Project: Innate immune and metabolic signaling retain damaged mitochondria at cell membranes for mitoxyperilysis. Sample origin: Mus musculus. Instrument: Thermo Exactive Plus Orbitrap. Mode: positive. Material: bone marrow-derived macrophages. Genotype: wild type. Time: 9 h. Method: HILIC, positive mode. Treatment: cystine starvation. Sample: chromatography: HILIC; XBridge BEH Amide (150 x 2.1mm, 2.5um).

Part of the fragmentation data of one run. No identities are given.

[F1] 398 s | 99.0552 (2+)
99.055 999
58.029 398
57.045 309
72.044 288
82.048 144
71.060 86
56.050 82
71.068 59
81.070 49
82.065 46
58.053 44
70.065 33
55.037 31
54.034 30

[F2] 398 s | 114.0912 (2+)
114.091 999
72.081 77
70.065 53
96.081 48
79.054 47
69.070 38
86.060 25
58.065 24
97.065 23
86.096 18
55.055 10
97.084 10
68.050 8
74.047 7

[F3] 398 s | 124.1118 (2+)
124.112 999
83.060 402
83.056 264
81.070 163
81.053 130
82.052 122
80.049 56
96.081 56

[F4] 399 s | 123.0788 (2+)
82.053 999
80.049 444
96.044 113
123.079 58
106.029 31

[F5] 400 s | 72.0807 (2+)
72.081 999
55.042 31
54.034 9

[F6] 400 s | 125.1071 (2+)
125.107 999
84.081 153
83.060 97
84.064 75
97.076 45
82.065 26
108.081 22
70.065 21
83.056 20
55.055 19
110.084 17
69.070 14
81.070 13
82.073 12

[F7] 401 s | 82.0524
82.053 999
55.038 749
54.034 171
62.052 157
74.908 141
57.031 135

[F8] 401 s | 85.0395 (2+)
85.040 999
85.076 20

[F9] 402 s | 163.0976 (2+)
54.034 999
81.045 805
122.071 613
163.098 265
57.070 221
89.060 150
55.055 81
101.096 47
140.082 45
123.079 43
136.087 35
83.085 35

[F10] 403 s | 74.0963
74.096 999
74.060 8

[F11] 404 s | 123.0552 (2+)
123.055 999
82.052 754
80.049 94

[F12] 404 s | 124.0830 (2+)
124.087 999
83.060 48
83.056 25
82.053 18
81.070 17
83.024 16
81.053 6
96.081 5

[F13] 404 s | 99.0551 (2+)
99.055 999
58.029 318
72.044 272
57.045 261
82.048 133
71.060 85
56.050 77
71.068 61
58.053 43
81.070 38
82.065 35
70.065 35
55.037 33
57.058 33

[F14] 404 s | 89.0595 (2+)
89.060 999
72.044 200
71.068 101
71.147 51
108.811 46
108.496 46
77.560 42
75.311 42
50.491 40
56.802 39
62.266 38
86.631 38
55.355 37
56.193 36

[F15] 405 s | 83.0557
56.050 999
55.055 240
56.013 39

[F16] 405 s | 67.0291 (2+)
67.029 999
65.039 7

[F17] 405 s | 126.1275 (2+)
126.128 999
56.050 62
84.081 53
97.089 44
98.096 40
109.076 30
72.081 28
82.065 26
81.070 24
55.055 22
70.065 21
85.040 15
96.081 15
59.061 12

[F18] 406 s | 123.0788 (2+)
82.052 999
80.049 96
123.079 47

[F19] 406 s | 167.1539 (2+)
125.082 999
167.154 627
150.128 143
122.096 114
96.081 94
124.112 77
72.081 37

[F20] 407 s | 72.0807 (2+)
72.081 999
55.042 18
55.054 6

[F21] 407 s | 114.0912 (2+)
114.091 999
72.081 98
70.065 63
96.081 60
79.054 49
69.070 39
97.065 38
58.065 30
86.060 29
86.096 19
74.047 12
55.055 12
97.084 11
68.050 9

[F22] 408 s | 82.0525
82.053 999
55.037 854
58.971 761

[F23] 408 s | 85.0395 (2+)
85.040 999
91.622 15
94.289 14
102.449 13
79.772 13
71.739 12
77.883 12
73.718 12
72.058 11
51.888 10
53.133 10

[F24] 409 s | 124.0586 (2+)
124.059 999
83.060 674
83.056 318
83.024 205
82.053 197
81.070 119
73.829 87

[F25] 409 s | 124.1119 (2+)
83.060 999
124.112 507
83.056 459
82.052 237
73.829 166
83.024 156

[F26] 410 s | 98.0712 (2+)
98.071 999
81.045 686
70.065 268
57.045 252
54.034 174
56.050 132
81.070 52
69.057 45
71.060 37
56.037 30
57.021 30
79.054 30
55.054 27

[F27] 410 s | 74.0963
74.096 999

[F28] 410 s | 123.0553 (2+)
123.055 999
82.052 896
80.049 96

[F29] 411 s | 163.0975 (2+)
54.034 999
81.045 644
122.071 546
57.070 316
89.060 261
163.098 249
55.054 100
82.052 42
123.079 34
83.085 33

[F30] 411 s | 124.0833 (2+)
124.087 999
83.060 46
83.056 23
83.024 17
82.052 15
81.070 8
81.053 6

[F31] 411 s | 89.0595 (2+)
89.060 999
72.044 246
71.068 34
55.802 24
59.108 23
101.100 22
103.000 22
86.073 21
63.394 21
103.332 20
63.952 20

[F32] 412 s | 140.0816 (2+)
58.029 999
98.071 535
99.055 423
140.082 378
122.071 254
57.045 73
81.021 71

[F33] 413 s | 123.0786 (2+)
82.052 999
80.049 219
96.044 55
123.079 47

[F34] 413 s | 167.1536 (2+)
167.154 999
125.082 714
150.128 197
122.096 181
96.081 147
124.112 111
72.081 64
98.096 41
70.065 31
81.070 24

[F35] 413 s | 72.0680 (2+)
55.042 999
55.055 452
54.034 275
57.058 263

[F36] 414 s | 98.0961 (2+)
98.096 999
81.045 637
70.065 288
57.045 227
54.034 173
56.050 127
81.070 58
69.057 42
71.060 33
79.054 31
55.055 29
56.037 26
57.021 25

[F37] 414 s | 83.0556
56.050 999
55.055 201
56.013 33

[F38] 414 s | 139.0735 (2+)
97.076 999
98.096 975
111.092 911
98.047 903
96.081 673
122.096 457
70.065 255
57.021 192
94.065 182
81.070 182
84.081 175
68.997 165
139.074 165
124.099 131

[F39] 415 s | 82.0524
82.052 999
55.037 963
54.034 216

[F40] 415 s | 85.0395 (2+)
85.040 999
91.623 8

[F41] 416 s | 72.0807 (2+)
72.081 999
55.042 20
55.055 18
57.058 7

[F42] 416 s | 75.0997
75.100 999
58.029 10

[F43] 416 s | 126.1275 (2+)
126.128 999
84.081 64
56.050 58
109.076 50
97.089 50
98.096 35
82.065 32
72.081 31
55.055 25
70.065 25
96.081 25
81.070 24
85.040 21
81.045 19

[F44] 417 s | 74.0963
74.096 999

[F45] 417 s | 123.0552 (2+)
123.055 999
82.052 350
80.049 92
96.044 23

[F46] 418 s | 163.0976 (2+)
54.034 999
81.045 754
122.071 572
89.060 438
57.070 382
163.098 262
55.055 181
101.096 58
107.070 50
154.469 35

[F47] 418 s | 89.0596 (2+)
89.060 999
72.044 196
71.068 53
105.285 39
98.491 33
92.956 31
67.649 29
77.707 29
50.495 27
69.901 27
51.924 23
58.559 23

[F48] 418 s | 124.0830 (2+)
124.087 999
83.060 48
83.056 23
83.024 13
82.053 12

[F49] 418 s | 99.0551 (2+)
99.055 999
72.044 314
58.029 303
57.045 218
82.048 140
71.060 134
71.069 116
56.050 93
58.053 66
70.065 62
82.065 57
81.070 56
82.073 39
57.053 36

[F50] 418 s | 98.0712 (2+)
98.071 999
81.045 672
70.065 548
56.050 250
57.045 248
54.034 185
81.070 110
69.057 68
79.054 52
55.055 47
56.037 33
57.021 33
71.060 29
68.050 26

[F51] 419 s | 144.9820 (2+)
121.966 999
62.929 135
100.112 76
89.060 42
103.955 42
58.065 39

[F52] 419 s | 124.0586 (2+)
124.059 999
83.060 227
81.070 139
83.024 58
83.056 57
81.053 44
68.050 36
82.053 34
96.081 30
95.073 29
79.054 27

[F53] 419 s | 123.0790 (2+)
82.053 999
80.049 216
96.044 57
123.079 36

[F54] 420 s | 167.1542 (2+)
125.082 999
167.154 794
150.128 159
122.096 138
96.081 111
124.112 78
72.081 48

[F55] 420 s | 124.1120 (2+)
83.060 999
83.056 429
124.112 401
82.052 238
83.024 193

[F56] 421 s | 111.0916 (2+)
111.092 999
70.065 135
69.070 31
70.040 28
83.060 25
68.997 16
55.055 12
84.081 9
68.049 8
69.045 7
94.065 7
96.068 6
67.054 6
96.081 5

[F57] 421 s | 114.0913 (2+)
114.091 999
72.081 137
70.065 68
79.054 52
96.081 50
58.065 41
86.060 41
69.070 38
86.096 26
97.065 23
74.047 19
97.084 14
55.055 10
68.050 9

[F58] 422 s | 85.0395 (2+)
85.040 999
68.050 5

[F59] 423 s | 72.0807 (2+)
72.081 999
55.042 28
55.055 19
57.058 6

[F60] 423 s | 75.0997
75.100 999
58.029 6

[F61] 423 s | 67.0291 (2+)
67.029 999
67.054 12

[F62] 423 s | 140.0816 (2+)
58.029 999
98.071 481
99.055 385
140.082 365
122.071 235
81.021 80
57.045 64

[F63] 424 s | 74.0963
74.096 999

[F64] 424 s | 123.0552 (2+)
123.055 999
82.053 553
80.049 97
96.044 22

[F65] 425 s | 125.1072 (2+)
125.107 999
84.081 162
83.060 102
84.064 74
97.076 40
82.065 26
108.081 25
70.065 21
110.084 19
83.056 19
55.055 17
84.055 16
81.070 16
56.050 14

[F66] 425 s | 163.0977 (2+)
54.034 999
81.045 612
122.071 579
57.070 363
89.060 330
163.098 283
55.055 150
83.086 44
101.096 42
91.621 40
107.070 38
82.052 34
122.048 33

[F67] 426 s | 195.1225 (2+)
89.060 999
124.112 306
152.143 231
150.128 194
98.096 184
133.086 148
110.096 133
138.128 95
72.081 84
178.159 67
107.070 32

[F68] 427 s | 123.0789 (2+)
82.052 999
80.049 362
96.044 96
123.079 53
106.029 31

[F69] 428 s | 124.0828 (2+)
83.060 999
83.056 531
81.070 452
82.052 285
79.054 244
96.081 119

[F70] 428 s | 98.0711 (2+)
98.071 999
81.045 699
70.065 342
57.045 254
54.034 179
56.050 149
81.070 71
79.054 42
56.037 41
69.057 41
71.060 37
55.055 33
57.021 33

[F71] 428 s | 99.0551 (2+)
99.055 999
58.029 296
72.044 248
57.045 227
82.048 123
71.060 109
56.050 77
71.068 77
58.053 60
81.070 54
70.065 46
82.065 40
57.058 36
57.053 34

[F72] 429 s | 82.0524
82.052 999
55.037 838
54.034 264

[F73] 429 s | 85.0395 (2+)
85.040 999
85.076 19

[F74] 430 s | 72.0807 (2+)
72.081 999
55.042 25
55.055 24
57.058 9

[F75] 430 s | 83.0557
56.050 999
55.055 346

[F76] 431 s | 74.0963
74.096 999

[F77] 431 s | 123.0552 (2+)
123.055 999
82.052 444
80.049 93
96.044 21

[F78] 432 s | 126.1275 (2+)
126.128 999
84.081 66
56.050 61
97.089 42
98.096 37
109.076 31
82.065 25
72.081 23
70.065 22
96.081 21
55.055 20
81.070 18
85.076 13
85.040 12

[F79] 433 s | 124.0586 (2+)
124.059 999
83.060 538
83.056 339
82.053 198
81.070 113
83.024 111

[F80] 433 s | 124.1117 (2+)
124.112 999
83.060 395
81.070 296
81.053 198
83.056 146
79.054 122
96.081 107
82.052 89
80.049 61
68.049 59

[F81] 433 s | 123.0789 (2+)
82.053 999
80.049 168
123.079 48
96.044 43

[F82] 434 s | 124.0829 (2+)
124.087 999
83.060 38
83.056 27
81.070 22
83.024 18
81.053 16
79.054 13
82.052 8
96.081 7

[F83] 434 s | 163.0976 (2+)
54.034 999
81.045 772
122.071 540
57.070 442
89.060 380
163.098 255
55.054 82
83.085 74
82.052 40
140.082 36
107.070 35
101.096 31

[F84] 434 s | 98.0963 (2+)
98.096 999
70.065 278
81.045 129
56.050 124
81.070 54
57.045 46
54.034 35
69.057 34
55.055 30
79.054 26
68.050 14
71.086 10

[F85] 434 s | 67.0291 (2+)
67.029 999
67.054 14

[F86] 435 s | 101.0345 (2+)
59.061 999
57.070 477
55.055 154
101.035 149
60.045 107
58.029 60
56.050 48
53.003 37

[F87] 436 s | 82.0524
82.052 999
55.037 927
54.034 355
67.029 181

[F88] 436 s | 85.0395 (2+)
85.040 999
85.076 19

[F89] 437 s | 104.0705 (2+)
62.929 999
104.071 193
121.966 163
60.081 126
58.065 49

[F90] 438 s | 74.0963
74.096 999

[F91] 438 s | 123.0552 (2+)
123.055 999
82.053 336
80.049 96
96.044 22
